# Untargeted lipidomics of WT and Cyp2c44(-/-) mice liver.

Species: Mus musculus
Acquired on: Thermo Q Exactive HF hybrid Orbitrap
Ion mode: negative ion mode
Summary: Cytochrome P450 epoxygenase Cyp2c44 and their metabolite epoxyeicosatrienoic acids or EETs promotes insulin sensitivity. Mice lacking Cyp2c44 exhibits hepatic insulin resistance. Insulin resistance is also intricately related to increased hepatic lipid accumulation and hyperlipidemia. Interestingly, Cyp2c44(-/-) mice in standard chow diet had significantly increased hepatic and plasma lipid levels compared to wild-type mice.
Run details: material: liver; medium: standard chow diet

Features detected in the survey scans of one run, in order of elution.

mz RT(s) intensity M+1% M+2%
784.4790 405 2.9e5 - -
499.3641 405 2.9e5 - -
540.4726 405 2.0e5 - -
951.5457 406 1.8e5 - -
439.3801 407 1.2e6 - -
423.3130 407 2.9e5 - -
357.3020 407 2.3e5 - -
842.5216 407 1.8e5 - -
407.3180 407 1.8e5 - -
229.1448 407 1.3e5 - -
477.3052 409 1.1e6 30 -
721.3607 409 7.3e5 41 -
760.4783 409 6.8e5 - -
486.3084 409 5.1e5 - -
541.3705 409 4.3e5 - -
637.5407 409 1.4e5 - -
573.4303 409 1.3e5 - -
367.2498 409 1.0e5 - -
500.3965 410 7.3e5 - -
562.3131 410 2.7e5 - -
491.4114 411 6.8e5 - -
491.3214 411 2.0e5 - -
918.5760 411 1.4e5 - -
931.5206 412 6.0e5 50 -
327.2550 413 7.8e5 - -
595.4943 414 1.1e6 - -
421.3698 414 9.2e5 - -
477.3051 414 8.9e5 - -
665.5369 414 8.6e5 - -
553.4846 414 6.4e5 - -
405.1762 414 5.4e5 - -
525.3807 414 5.4e5 - -
914.5418 414 4.7e5 55 -
754.4680 414 3.7e5 - -
522.4613 414 2.7e5 - -
213.0176 414 2.5e5 - -
556.4668 414 2.1e5 - -
355.1413 414 1.8e5 - -
858.4763 414 1.8e5 - -
583.4955 414 1.5e5 - -
